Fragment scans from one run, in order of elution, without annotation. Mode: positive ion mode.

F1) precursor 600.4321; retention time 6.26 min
strong (>30%): 81.0251 115.1066 173.1486 185.1318 214.1529 243.1723 272.1964
medium (5-30%): 82.0294 99.0762 117.0866 157.1131 173.1130 175.1316 182.0792 186.1171 197.0117 214.0140 217.1078 231.1948 233.1794 289.2357 369.2542 371.2399 446.3217 485.3506 487.3516 543.3983 597.4783

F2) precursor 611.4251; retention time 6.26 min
strong (>30%): 611.4244
weak (<5%): 93.0575 108.0866 115.1082 138.0478 157.1016 162.1007 195.1360 214.1517 222.2351 233.0527 243.1781 255.0886 267.1571 295.1390 311.2270 330.7428 365.1446 423.3631 425.3762 507.8843 521.0972 547.8329 608.4215 608.9470 609.4442 609.5040 609.9083

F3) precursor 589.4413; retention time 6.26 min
strong (>30%): 115.1074 117.0872 175.1332 233.1777
medium (5-30%): 99.0821 101.0988 111.0780 115.0714 138.0518 157.1230 173.1519 231.1999 244.0366 291.2147 310.3211 346.1299 363.1236 380.1145 429.2892 439.9354 466.3663 497.4743 501.8992 548.3209 560.0297 586.0782 587.5355 589.4343

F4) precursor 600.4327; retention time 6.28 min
strong (>30%): 115.1087 173.1503 185.1357 214.1550 231.1926 243.1720
medium (5-30%): 81.0237 99.0778 101.0904 113.0634 117.0862 175.1341 213.0056 232.2003 233.1724 243.2091 272.1973 272.7121 289.2350 301.2167 337.1101 365.1367 369.2604 371.2399 407.3080 429.2884 430.2872 597.4332

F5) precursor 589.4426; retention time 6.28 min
strong (>30%): 115.1073 117.0858 173.1573 175.1327 233.1754
medium (5-30%): 99.0750 101.0610 101.0923 115.0702 116.1132 118.0925 174.1461 176.1392 204.1444 215.1472 217.1284 231.1559 231.2018 288.2396 289.2540 291.2142 310.2590 327.2923 349.2611 365.1430 558.0125 586.0469 586.4867

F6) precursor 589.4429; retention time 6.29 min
strong (>30%): 115.1080 117.0870 175.1309
medium (5-30%): 97.0611 101.0805 115.0716 116.1095 118.0909 145.1243 157.1162 159.1382 173.1519 231.1949 233.1736 277.1444 291.2147 412.3642 558.0211 559.2775 586.0344 589.4393
weak (<5%): 100.0809 215.1651 227.2049 292.2206 341.1567 409.3708 531.4310

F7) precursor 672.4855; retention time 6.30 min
strong (>30%): 81.0255 87.0397 108.0822 115.0726 117.0868 137.1043 157.1217 166.1251 175.1300 186.1217 233.1799 234.8310 244.1679 291.2163
medium (5-30%): 99.0757 101.0919 177.1203 195.1418 214.1270 215.1449 215.1597 264.1818 273.1835 349.2583 429.2812 447.2983 505.3415 669.3998

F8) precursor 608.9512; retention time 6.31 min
strong (>30%): 81.0241 101.0925 115.0759 117.0851 120.0304 125.0703 137.1037 173.1505 182.1122 185.1321 214.1530 243.1746 286.0857 296.0240 301.2104 352.2568 371.0320 424.3612 470.2134 591.4868 600.4546 605.4427 606.7227 608.9454
medium (5-30%): 115.1103 345.1706 512.6813 561.4216

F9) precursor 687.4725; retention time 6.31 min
strong (>30%): 685.4367 687.4701
medium (5-30%): 81.0266 117.0865 175.1348 199.2108 233.1727 247.8250 267.1719 271.8408 283.2568 305.8799 328.1490 351.2190 355.0128 412.2431 475.7798 497.3156 512.8167 516.8459 525.3431 640.4185 680.1519 684.4743 684.5370 684.6485 685.1298 685.4995

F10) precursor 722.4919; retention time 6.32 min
strong (>30%): 663.4553 664.4576
medium (5-30%): 99.0803 101.0913 108.0815 115.0705 117.0761 117.0891 166.1277 175.1313 233.1767 262.1890 367.2708 439.1987 440.2079 447.1660 495.2702 496.2772 551.3221 552.3313 607.3953 608.3911 665.4446 665.4824 666.4816 685.4341 686.4252
weak (<5%): 87.0396

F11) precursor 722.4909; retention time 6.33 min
strong (>30%): 607.3906 663.4550 664.4573
medium (5-30%): 117.0877 166.1250 175.1330 233.1737 495.2727 551.3232 552.3364 608.3892 665.4668 685.4402
weak (<5%): 79.0583 101.0907 108.0810 137.0995 157.1245 231.0993 231.1475 291.2099 383.1378 439.2071 496.2643 541.3884 666.4517 686.4319 686.7875

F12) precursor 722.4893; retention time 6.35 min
strong (>30%): 551.3268 607.3923 663.4555 664.4581
medium (5-30%): 115.0699 166.1264 175.1306 495.2707 496.2692 552.3314 608.3953 609.4043 665.4578 685.4354 686.4324
weak (<5%): 99.0777 117.0874 233.1687 291.2084 349.2505 383.1409 439.2082 440.2043 496.3174 497.2677 630.2430 663.5356 666.4592

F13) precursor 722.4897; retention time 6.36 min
strong (>30%): 607.3920 663.4520 664.4572
medium (5-30%): 439.2012 495.2663 496.2681 551.3312 552.3348 608.3941 665.4609 685.4346 686.4384
weak (<5%): 115.0696 117.0865 137.1033 157.1212 159.1315 175.1296 195.1475 233.1680 327.0794 383.1389 440.2118 441.2146 497.2647 553.3387 609.4004 664.5402

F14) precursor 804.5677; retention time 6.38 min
strong (>30%): 101.0927 117.0875 157.1056 175.1299 186.1233 215.1443 233.1726 244.1641 273.1867 302.2103 331.2147 331.7294 360.2517 389.2515 447.2958 505.3364 563.3834 621.4193 737.5033 738.5145 801.0472 801.5401 802.5839
medium (5-30%): 81.0264 115.0706 185.1157 677.4568 679.4574

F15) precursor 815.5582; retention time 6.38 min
strong (>30%): 815.5623
medium (5-30%): 813.0822 813.5817 813.6520
weak (<5%): 99.0771 117.0903 145.1243 175.1326 244.1658 389.2557 414.2372 447.3081 505.3380 525.3658 552.3293 563.3845 579.3438 621.4279 622.4003 634.5920 652.5760 699.9875 761.4858 766.3303 777.5242 805.5908 812.0927 813.9548

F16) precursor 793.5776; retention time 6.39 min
strong (>30%): 99.0764 101.0919 117.0874 137.1029 157.1202 175.1302 195.1472 204.1530 233.1747 262.1959 291.2137
medium (5-30%): 87.0405 108.0802 115.0707 159.1340 166.1254 176.1370 177.1165 291.7192 320.2390 349.2569 367.2669 425.3074 483.3549 541.3975 599.4425 663.4684 793.5803

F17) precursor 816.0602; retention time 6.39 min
strong (>30%): 816.0607
medium (5-30%): 813.5880 813.6451 814.5489
weak (<5%): 117.0878 137.1297 150.1111 157.1194 175.1277 233.1755 302.2095 331.2261 389.2727 447.2914 496.8269 505.3338 506.3333 621.4262 652.5928 653.5910 663.4639 791.5095 792.5958 798.8831 804.5805 812.6483 813.0865 814.0782

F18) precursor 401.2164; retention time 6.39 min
strong (>30%): 352.6766 353.6764 378.0051 399.3049
medium (5-30%): 107.0803 119.9519 163.0716 163.0930 197.0375 199.0658 237.0143 255.1185 262.0477 276.9749 290.0719 298.9246 299.1703 337.9789 344.6638 345.1578 353.1779 354.1861 354.6689 368.0056 376.9998 390.2100 391.2102 399.1551

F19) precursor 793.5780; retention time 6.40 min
strong (>30%): 101.0924 108.0815 115.0720 117.0875 137.1031 157.1178 166.1252 175.1318 204.1521 233.1735 262.1969 291.2193 320.2389 349.2601
medium (5-30%): 99.0755 159.1347 195.1485 215.1600 231.1624 258.1621 271.2014 291.7203 309.2334 367.2685 407.2987 425.3133 483.3509 541.3973

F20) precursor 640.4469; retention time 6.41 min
strong (>30%): 640.4446
medium (5-30%): 173.1476 243.1750 325.2027 337.1044
weak (<5%): 117.0904 158.9906 185.1374 206.1385 215.1376 250.1163 253.8486 296.1487 298.8693 323.1390 345.3289 367.3202 389.2873 487.2210 563.3720 607.8958 609.5885 623.4180 637.4344 637.5317 637.5610 638.4448 638.5989

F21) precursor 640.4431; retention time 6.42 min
strong (>30%): 640.4424
weak (<5%): 108.0859 117.0864 171.0260 173.1133 174.1552 175.1273 176.7943 191.1566 199.1723 214.1531 231.1554 232.1252 243.1863 248.1636 268.2547 272.1972 317.2638 383.0585 389.2559 448.2292 505.3221 625.5037 636.6877 637.2092 637.9544 638.0419

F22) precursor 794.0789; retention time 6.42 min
strong (>30%): 108.0819 115.0720 117.0897 137.1058 166.1268 175.1305 204.1525 224.1704 233.1739 262.1943 291.2188 337.1053
medium (5-30%): 99.0757 101.0945 133.0799 157.1182 176.1358 196.1505 217.1649 283.2546 320.2349 349.2657 367.2819 368.2891 407.3065 425.3069 663.4471 791.5851

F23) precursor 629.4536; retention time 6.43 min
strong (>30%): 81.0255 117.0865 173.1515 185.1313 214.1552 231.1942 243.1760
medium (5-30%): 101.0909 108.0802 115.1069 116.1122 118.0873 157.1166 174.1590 175.1323 232.1883 233.1732 272.1942 299.2568 301.2158 301.7211 348.2797 371.2460 388.2842 427.3121 429.2817 445.3184 627.4842

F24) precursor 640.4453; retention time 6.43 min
strong (>30%): 640.4446
weak (<5%): 79.0600 115.0760 115.1048 117.0858 145.1051 166.1230 214.1555 217.1042 231.1951 243.1743 244.1713 248.1669 279.1968 282.2079 330.7516 331.1995 346.3223 371.2277 503.3198 573.5363 621.3943 630.4904 630.9609 637.5020 637.9659 638.4733 638.5489

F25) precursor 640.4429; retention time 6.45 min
strong (>30%): 640.4441
weak (<5%): 81.0258 87.0381 108.0800 115.1102 117.0856 173.1533 185.1336 214.1532 215.1425 231.1905 233.0721 233.1766 243.1460 243.1783 272.1974 301.2183 330.2486 356.6873 371.2351 599.4506 637.3935 637.5054 637.5595 637.6671 637.9693 638.4713 638.7173

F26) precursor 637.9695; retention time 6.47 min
strong (>30%): 108.0814 115.0728 115.1052 117.0861 139.1076 173.1518 175.1282 175.1521 177.1234 185.1270 196.1534 214.1599 215.1516 217.1070 273.1604 273.1823 283.2594 302.7365 337.1008 448.2901 496.3242 563.3740 613.1140 629.9486 634.5448 635.3454 635.5289 637.9639

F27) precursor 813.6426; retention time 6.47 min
strong (>30%): 813.6446
medium (5-30%): 117.0860 157.1249 197.1173 234.1375 247.8309 306.2054 322.7268 365.1453 811.5548 811.6193
weak (<5%): 175.1325 217.1712 242.2236 285.0058 309.2792 325.2270 337.1000 380.7462 409.7675 499.3363 502.9895 670.9553 728.4055 754.5914 809.6855 810.4239 811.6949

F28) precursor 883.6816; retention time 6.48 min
strong (>30%): 217.1038 883.6832
medium (5-30%): 108.0800 218.1059 219.1147 254.1749 301.0652 879.7395 880.7351 880.9407 881.6019
weak (<5%): 81.0664 163.1454 211.0959 233.1760 251.1979 260.0110 291.2131 293.2003 293.2418 343.2455 375.2826 409.7714 442.2619 621.4210 706.3581 879.8123 881.2715

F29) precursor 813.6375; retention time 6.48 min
strong (>30%): 813.6407
medium (5-30%): 233.1741 244.1706 355.0649 357.1559
weak (<5%): 99.1135 133.0978 173.0774 254.1164 266.8162 267.1780 283.2649 302.2039 331.2267 337.1088 369.1316 371.7399 380.2484 409.7718 438.2969 499.3443 534.3837 583.3740 641.9573 680.4639 809.6990 810.4637 811.6198

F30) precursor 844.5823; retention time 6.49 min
strong (>30%): 844.5819
medium (5-30%): 99.0759 101.0918 108.0831 117.0844 118.0874 137.1025 157.1207 166.1297 175.1312 224.1741 233.1704 244.1658 302.2152 317.8942 349.2587 621.4216 664.6174 679.4510 737.4802 795.5416 840.6590 841.5745 841.6493 841.9003 842.0997 842.2551 842.6147

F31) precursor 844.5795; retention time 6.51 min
strong (>30%): 844.5823
medium (5-30%): 99.0761 101.0900 108.0836 115.0707 117.0874 137.1031 175.1304 206.1384 233.1732 244.1636 273.1885 365.1355 447.2884 499.3361 679.4662 737.4997 795.5555 840.6537 842.0854 842.2468 842.5869 842.6317
weak (<5%): 177.1162 499.2828 620.4103 796.5438 842.7237

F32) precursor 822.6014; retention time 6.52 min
strong (>30%): 117.0882 175.1316 233.1727
medium (5-30%): 87.0392 99.0790 101.0922 108.0813 115.0716 118.0896 137.1023 157.1193 158.1243 159.1369 166.1244 204.1519 224.1704 262.1935 291.2160 309.2386 320.2361 320.7478 337.1100 349.2550 365.1311 378.2753 466.3513 505.3295 541.3934

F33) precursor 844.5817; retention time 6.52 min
strong (>30%): 844.5788
medium (5-30%): 99.0767 117.0867 175.1306 195.1448 215.1639 233.1757 505.3302 840.6636
weak (<5%): 87.0398 115.0710 157.1164 186.1212 206.1383 244.1656 273.1942 302.2057 337.0971 514.3566 563.3817 621.4139 737.4738 737.5093 795.5405 841.6604 841.9142 842.0867 842.6015

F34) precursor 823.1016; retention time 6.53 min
strong (>30%): 115.0709 117.0873 137.1033 175.1312 204.1521 233.1737 262.1930 291.2105
medium (5-30%): 87.0361 99.0783 101.0905 108.0830 118.0907 157.1209 166.1205 173.1165 224.1663 271.1975 291.7176 316.2024 321.2357 337.1087 349.2563 350.2636 367.2734 523.3873 541.3999 715.5472

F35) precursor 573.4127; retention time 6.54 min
strong (>30%): 573.4107
medium (5-30%): 345.2004 570.7228 571.0523 571.3804
weak (<5%): 85.0951 91.0495 115.0709 123.0593 138.0570 172.1297 179.0640 213.1261 255.1202 261.1128 264.3076 292.1699 337.0994 337.1308 352.2481 359.1171 427.3771 449.1285 467.7208 508.6073 570.3598 571.1852 571.5161

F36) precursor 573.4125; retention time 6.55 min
strong (>30%): 573.4148
medium (5-30%): 337.1054 570.7198 571.0576 571.3785
weak (<5%): 85.0952 121.0593 122.0491 123.0765 139.0553 157.0784 159.0745 171.0931 181.0810 234.1299 239.9745 251.1915 292.1969 294.2020 345.2063 346.2161 349.1320 365.1361 509.0799 536.4936 554.5148 570.8030 571.7840

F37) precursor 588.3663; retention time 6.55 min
strong (>30%): 588.3682
medium (5-30%): 123.0544 138.0535 139.9983 156.0871 160.0348 167.1125 175.1367 176.1360 191.1226 191.1417 193.7739 269.1797 291.1837 313.1718 314.1843 331.1843 337.2782 359.1469 365.1287 366.9356 400.9547 450.2331 461.2534 558.0316 565.2440 585.4709 586.0432

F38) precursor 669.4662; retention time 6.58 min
strong (>30%): 669.4669
medium (5-30%): 173.1521 175.1326 309.2790 667.5508
weak (<5%): 108.0833 117.0860 157.1289 174.1543 195.1573 210.9772 217.2011 218.0185 243.1731 243.2092 245.1697 259.0082 331.2389 354.2010 360.7374 366.2124 421.3139 477.7728 497.2724 517.4917 659.4829 666.4802 666.9770

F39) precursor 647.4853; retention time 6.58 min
strong (>30%): 337.1039
medium (5-30%): 115.1082 117.0868 173.1535 175.1330 338.1030 644.5100
weak (<5%): 80.9371 101.0951 108.0768 118.0792 133.0890 148.1346 157.1221 203.1606 227.2079 232.1913 233.1688 235.1607 291.2002 292.2423 335.1826 350.2639 429.2939 506.2967 544.0118 645.4403 645.5912

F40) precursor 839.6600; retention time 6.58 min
strong (>30%): 175.1318 839.6564
medium (5-30%): 117.0872 137.1059 166.1267 176.1317 233.1734 291.2178 310.2789 320.2403 349.2571 835.7343
weak (<5%): 108.0812 157.0945 157.1213 159.1338 196.1442 254.1907 262.2013 273.1764 283.2678 389.2711 407.3062 429.3114 525.3462 563.3678 621.4189 837.6066

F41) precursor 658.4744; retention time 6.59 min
strong (>30%): 81.0251 115.1079 117.0880 173.1519 185.1323 214.1535 233.1759 243.1751
medium (5-30%): 81.0049 101.0907 159.1252 174.1447 175.1343 231.1915 232.1792 244.1765 272.2040 272.7021 289.2283 301.2222 365.2935 429.3054 439.1925 485.3394 487.3335 543.3947 607.3917 655.4602

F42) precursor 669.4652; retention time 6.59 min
strong (>30%): 669.4645
medium (5-30%): 214.1541 272.1959 666.9927 667.5074 667.5532
weak (<5%): 87.0370 108.0803 115.1098 117.0874 137.1041 159.1292 216.9766 290.1568 325.1869 330.2361 331.2252 337.1096 365.1267 397.3247 423.3668 427.2939 607.5752 636.3910 661.1193 666.4701 666.5273 667.6461

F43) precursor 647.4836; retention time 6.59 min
strong (>30%): 175.1320 337.1046
medium (5-30%): 115.1080 117.0874 118.0927 173.1512 233.1712 338.1071 644.5130 645.5042
weak (<5%): 80.0484 159.1313 174.1499 175.1707 195.1462 213.1337 231.1967 290.1532 291.2197 347.2491 349.2622 365.2854 380.7501 467.3637 491.8454 639.7019 643.5131 644.5648

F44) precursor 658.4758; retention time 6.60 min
strong (>30%): 81.0252 115.1062 117.0871 173.1508 185.1333 214.1535 231.1936 243.1765
medium (5-30%): 108.0820 174.1494 175.1297 186.1346 233.1714 244.1835 249.2027 272.1969 273.1914 301.2119 301.7268 330.2419 330.7445 337.1036 347.2815 429.2901 487.3268 543.3972 551.3228 607.3920

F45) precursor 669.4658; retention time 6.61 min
strong (>30%): 669.4651
medium (5-30%): 666.9860 667.5514
weak (<5%): 87.0372 97.0996 115.1086 173.1520 194.1469 195.1527 214.1514 233.1714 256.0812 267.1202 297.2309 337.1098 349.2707 365.1380 415.2016 497.3207 569.0776 588.5596 652.4812 659.0189 661.6573 666.2105 666.6516 667.3353

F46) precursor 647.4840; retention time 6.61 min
strong (>30%): 337.1046
medium (5-30%): 115.1079 117.0875 173.1520 175.1307 233.1749 644.5178 645.5196
weak (<5%): 99.0757 101.0892 115.0695 118.0894 166.1308 174.1211 174.1378 174.1530 203.1669 234.1749 261.1390 283.2626 321.1402 338.1112 349.2617 407.2966 413.2800 581.4403 643.5048 644.4660

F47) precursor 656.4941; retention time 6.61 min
strong (>30%): 81.0252 115.1082 173.1524 185.1319 214.1536 337.1036 338.1067 339.1147
medium (5-30%): 101.0902 115.0716 117.0874 174.1547 175.1320 186.1339 231.1948 233.1682 243.1730 272.1994 272.6973 298.7455 301.7205 345.0455 369.2585 503.3586 545.3622 601.4309 653.5334 654.6370

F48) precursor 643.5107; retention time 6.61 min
strong (>30%): 643.5115
medium (5-30%): 115.1080 117.0864 173.1528 175.1286 233.1805
weak (<5%): 101.0892 113.0783 118.0884 166.1232 189.1792 192.0690 203.1594 204.1651 267.1823 273.1837 283.2612 291.1999 335.2344 338.1100 351.2231 373.1409 389.2403 391.3528 541.2137 640.5907 641.4435 641.5331

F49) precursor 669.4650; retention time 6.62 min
strong (>30%): 669.4667
medium (5-30%): 666.9907 667.5517
weak (<5%): 108.0821 115.1073 117.0865 137.1023 173.1540 176.7916 185.1347 214.1554 231.1945 272.1963 273.1976 299.8241 302.2206 309.2239 309.2781 311.2941 330.2404 365.1391 644.6097 658.9742 666.6545 667.2206 667.4224 667.4884 667.6425

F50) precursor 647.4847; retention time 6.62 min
strong (>30%): 337.1050
medium (5-30%): 115.1083 117.0876 173.1519 175.1311 233.1740 234.1795 338.1090 643.5110 644.5124 645.5135
weak (<5%): 99.0767 101.0895 115.0733 118.0907 157.1208 173.1269 174.1559 176.1330 232.8038 249.2236 291.2149 336.7193 349.2598 375.0681 375.8907 420.2499 645.3654

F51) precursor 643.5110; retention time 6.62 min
strong (>30%): 643.5110
medium (5-30%): 115.1069 117.0861 233.1760
weak (<5%): 101.0919 166.1216 173.1469 175.1369 176.1408 206.1516 217.1028 231.1939 247.8313 254.1697 302.1083 337.1071 359.6512 370.1615 407.2924 457.0388 467.3209 467.9914 525.3594 623.5408 641.2897 641.4696 641.5222 641.5978

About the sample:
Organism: Homo sapiens
MS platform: maXis
Sample: material: skin; clinical group: healthy
Title: DrugMetabolism
